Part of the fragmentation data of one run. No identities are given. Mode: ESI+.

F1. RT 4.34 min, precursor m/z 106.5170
91.0526 ... 49%
95.0086 ... 56%
97.5083 ... 30%
97.9920 ... 39%
106.5209 ... 100%

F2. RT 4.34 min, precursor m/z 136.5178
79.0191 ... 4%
105.0133 ... 5%
107.0005 ... 13%
108.0875 ... 7%
116.0061 ... 100%
116.9933 ... 7%
125.0116 ... 76%
126.0001 ... 8%
134.9793 ... 7%

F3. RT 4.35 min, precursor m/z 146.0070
81.0187 ... 4%
106.9421 ... 5%
107.0040 ... 5%
113.9897 ... 4%
116.0057 ... 29%
116.9964 ... 4%
121.9680 ... 4%
123.9905 ... 16%
125.0110 ... 35%
126.0010 ... 11%
135.0227 ... 5%
136.0031 ... 5%
137.0044 ... 3%
138.0933 ... 4%
146.0072 ... 100%

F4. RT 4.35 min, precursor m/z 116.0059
88.0765 ... 7%
105.0006 ... 12%
107.9893 ... 10%
116.0058 ... 100%

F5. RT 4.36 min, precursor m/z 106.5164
95.5347 ... 100%
103.5280 ... 100%

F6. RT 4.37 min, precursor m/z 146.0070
107.0083 ... 4%
116.0054 ... 20%
117.0016 ... 5%
118.8709 ... 5%
121.9655 ... 7%
123.9912 ... 14%
124.9912 ... 4%
125.0116 ... 29%
125.0745 ... 2%
126.0102 ... 4%
134.9195 ... 2%
135.0390 ... 5%
137.0080 ... 7%
138.1048 ... 3%
138.9977 ... 3%
146.0072 ... 100%

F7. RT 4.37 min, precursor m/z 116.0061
88.0468 ... 10%
97.0850 ... 14%
97.9932 ... 14%
106.0158 ... 13%
107.9900 ... 15%
116.0045 ... 100%

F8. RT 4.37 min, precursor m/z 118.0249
76.0602 ... 22%
78.0085 ... 8%
106.9980 ... 9%
107.9644 ... 24%
108.0090 ... 17%
108.1015 ... 8%
115.0027 ... 17%
116.0049 ... 100%
118.0257 ... 22%

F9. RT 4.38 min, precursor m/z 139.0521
79.0212 ... 100%
80.0253 ... 21%
95.0137 ... 10%
97.0672 ... 5%
97.9913 ... 6%
107.0013 ... 11%
107.0209 ... 5%
116.0061 ... 93%
117.0036 ... 14%
118.1473 ... 7%
125.0116 ... 62%
125.0799 ... 6%
126.0089 ... 28%
127.0012 ... 6%
128.0135 ... 6%

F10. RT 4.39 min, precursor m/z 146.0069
97.9967 ... 3%
100.9912 ... 3%
116.0047 ... 26%
121.9681 ... 2%
122.9909 ... 3%
123.9864 ... 8%
124.9942 ... 5%
125.0094 ... 18%
131.9603 ... 2%
134.9988 ... 2%
137.0076 ... 9%
138.8495 ... 2%
146.0074 ... 100%

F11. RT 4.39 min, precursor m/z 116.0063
107.0033 ... 100%

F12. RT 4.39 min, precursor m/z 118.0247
104.0123 ... 12%
107.0053 ... 24%
116.0057 ... 100%
116.1383 ... 23%

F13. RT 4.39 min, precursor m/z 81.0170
79.0204 ... 14%
81.0179 ... 100%

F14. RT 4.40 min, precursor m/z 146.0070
103.0502 ... 4%
104.0482 ... 1%
107.0522 ... 2%
115.8551 ... 1%
116.0047 ... 18%
118.0656 ... 3%
121.9666 ... 2%
123.9933 ... 4%
125.0118 ... 24%
125.9902 ... 3%
132.9969 ... 3%
134.9860 ... 4%
135.0318 ... 2%
136.9883 ... 2%
137.0071 ... 8%
146.0077 ... 100%

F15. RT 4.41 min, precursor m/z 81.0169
79.0196 ... 18%
81.0176 ... 100%

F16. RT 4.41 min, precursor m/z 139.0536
79.0216 ... 69%
79.9635 ... 5%
98.0939 ... 5%
98.9879 ... 4%
107.9898 ... 6%
108.0195 ... 4%
116.0058 ... 67%
116.9725 ... 4%
117.0012 ... 12%
125.0100 ... 100%
126.0101 ... 12%
137.0222 ... 6%

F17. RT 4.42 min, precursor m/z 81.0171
79.0197 ... 16%
81.0175 ... 100%

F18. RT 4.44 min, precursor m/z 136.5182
79.0213 ... 25%
86.0039 ... 5%
91.0536 ... 5%
115.9843 ... 6%
116.0031 ... 7%
116.0880 ... 6%
117.0071 ... 6%
125.0109 ... 100%
125.9862 ... 6%

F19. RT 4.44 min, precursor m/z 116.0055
76.9987 ... 11%
98.0979 ... 10%
105.9800 ... 13%
106.9860 ... 14%
116.0051 ... 100%

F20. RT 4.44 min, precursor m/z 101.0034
79.0207 ... 14%
83.0505 ... 9%
84.0804 ... 19%
88.0245 ... 53%
95.0104 ... 20%
97.0301 ... 77%
101.0034 ... 100%

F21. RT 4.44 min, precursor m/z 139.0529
78.9950 ... 4%
79.0219 ... 66%
81.0190 ... 8%
96.0481 ... 6%
106.9997 ... 9%
107.9982 ... 4%
115.0051 ... 4%
116.0054 ... 84%
116.1252 ... 6%
117.0040 ... 15%
117.9981 ... 6%
121.0679 ... 3%
121.9894 ... 7%
125.0092 ... 100%
126.0101 ... 22%
134.0182 ... 5%
136.0624 ... 3%

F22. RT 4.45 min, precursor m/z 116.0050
79.0219 ... 5%
93.0151 ... 6%
95.0085 ... 3%
98.0929 ... 5%
106.9649 ... 5%
107.0003 ... 2%
107.0286 ... 6%
107.9881 ... 7%
116.0051 ... 100%

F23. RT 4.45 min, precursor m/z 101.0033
77.0053 ... 8%
82.0110 ... 9%
84.0818 ... 7%
86.0040 ... 18%
88.0237 ... 53%
95.0091 ... 58%
96.8561 ... 12%
97.0288 ... 27%
101.0028 ... 100%

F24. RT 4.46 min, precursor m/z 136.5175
79.0219 ... 19%
86.0042 ... 4%
107.0040 ... 5%
116.0049 ... 61%
117.0064 ... 6%
124.9382 ... 6%
125.0097 ... 100%
126.0028 ... 6%
134.0148 ... 5%

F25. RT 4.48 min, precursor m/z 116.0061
92.9487 ... 10%
99.9873 ... 11%
106.9992 ... 12%
113.9606 ... 6%
116.0047 ... 100%

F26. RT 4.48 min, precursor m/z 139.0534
79.0218 ... 100%
80.0224 ... 5%
98.9726 ... 6%
106.9989 ... 7%
107.9875 ... 5%
116.0055 ... 87%
116.9762 ... 6%
117.0065 ... 5%
118.0017 ... 15%
120.1605 ... 8%
125.0108 ... 75%
126.0088 ... 22%
127.0051 ... 10%
128.0133 ... 5%
131.0100 ... 6%
132.9592 ... 5%

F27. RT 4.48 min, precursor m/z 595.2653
98.9819 ... 25%
129.1017 ... 28%
134.0343 ... 14%
155.0099 ... 100%
187.0800 ... 30%
211.0351 ... 56%
219.1127 ... 13%
234.9720 ... 21%
246.2363 ... 17%
247.0568 ... 13%
252.0176 ... 15%
290.8681 ... 15%
293.3208 ... 14%
309.0119 ... 42%
335.2105 ... 16%
339.2154 ... 14%
365.1097 ... 14%
367.0453 ... 15%
406.2061 ... 21%
423.2503 ... 19%
441.2456 ... 20%
442.4825 ... 14%
507.5071 ... 19%
515.0132 ... 16%
518.0203 ... 15%
530.7664 ... 15%
537.0903 ... 18%
555.5200 ... 21%
570.8129 ... 19%
573.8926 ... 19%
577.2675 ... 22%
586.9382 ... 18%
589.9203 ... 21%
590.8356 ... 16%
591.9319 ... 33%
595.2659 ... 41%

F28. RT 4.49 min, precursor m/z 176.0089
116.0056 ... 18%
125.0103 ... 13%
136.9971 ... 4%
146.0076 ... 100%
147.0057 ... 17%
155.0139 ... 12%

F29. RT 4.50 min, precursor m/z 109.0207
76.9977 ... 27%
78.0162 ... 25%
80.0070 ... 30%
86.9946 ... 26%
95.0097 ... 100%
96.0073 ... 17%
96.1122 ... 17%
97.8991 ... 13%
100.0782 ... 15%
105.0162 ... 41%
106.0082 ... 12%

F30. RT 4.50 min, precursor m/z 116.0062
79.0195 ... 15%
95.9244 ... 6%
97.0646 ... 10%
97.1031 ... 16%
104.0205 ... 14%
106.9994 ... 22%
116.0056 ... 100%

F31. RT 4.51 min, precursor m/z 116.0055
87.0299 ... 7%
97.0745 ... 5%
107.0056 ... 9%
116.0051 ... 100%

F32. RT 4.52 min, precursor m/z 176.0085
106.9996 ... 3%
116.0058 ... 23%
117.0055 ... 6%
125.0076 ... 23%
137.0023 ... 16%
137.9998 ... 4%
145.9708 ... 4%
146.0068 ... 100%
147.0069 ... 23%
155.0093 ... 3%

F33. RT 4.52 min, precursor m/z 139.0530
79.0220 ... 57%
97.9986 ... 4%
114.0148 ... 3%
116.0058 ... 100%
117.0039 ... 7%
117.9999 ... 3%
118.0237 ... 3%
121.0654 ... 3%
125.0108 ... 81%
126.0110 ... 5%
126.0371 ... 3%
127.0004 ... 5%
128.0108 ... 8%
137.0148 ... 5%

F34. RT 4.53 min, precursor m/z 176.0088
116.0063 ... 15%
117.0020 ... 4%
125.0111 ... 13%
126.0069 ... 4%
137.0027 ... 6%
146.0071 ... 100%
147.0057 ... 19%
155.0132 ... 9%

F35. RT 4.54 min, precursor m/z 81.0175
79.0191 ... 30%
81.0178 ... 100%

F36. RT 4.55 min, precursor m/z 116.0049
105.4972 ... 7%
107.0031 ... 7%
108.4907 ... 10%
114.5046 ... 10%
116.0045 ... 100%

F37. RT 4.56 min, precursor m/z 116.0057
86.0045 ... 10%
100.9974 ... 16%
116.0052 ... 100%

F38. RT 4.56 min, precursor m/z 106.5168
85.5137 ... 95%
95.5308 ... 100%
97.6695 ... 63%

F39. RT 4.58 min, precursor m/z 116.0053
98.0675 ... 11%
113.0408 ... 7%
116.0049 ... 100%

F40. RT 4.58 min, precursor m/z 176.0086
94.0680 ... 5%
107.0028 ... 15%
115.0392 ... 4%
115.9669 ... 9%
116.0064 ... 37%
116.0904 ... 8%
117.0088 ... 10%
124.9858 ... 7%
125.0091 ... 36%
136.9991 ... 8%
146.0062 ... 100%
147.0070 ... 34%
154.9911 ... 7%

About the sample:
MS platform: maXis
Run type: blank
Title: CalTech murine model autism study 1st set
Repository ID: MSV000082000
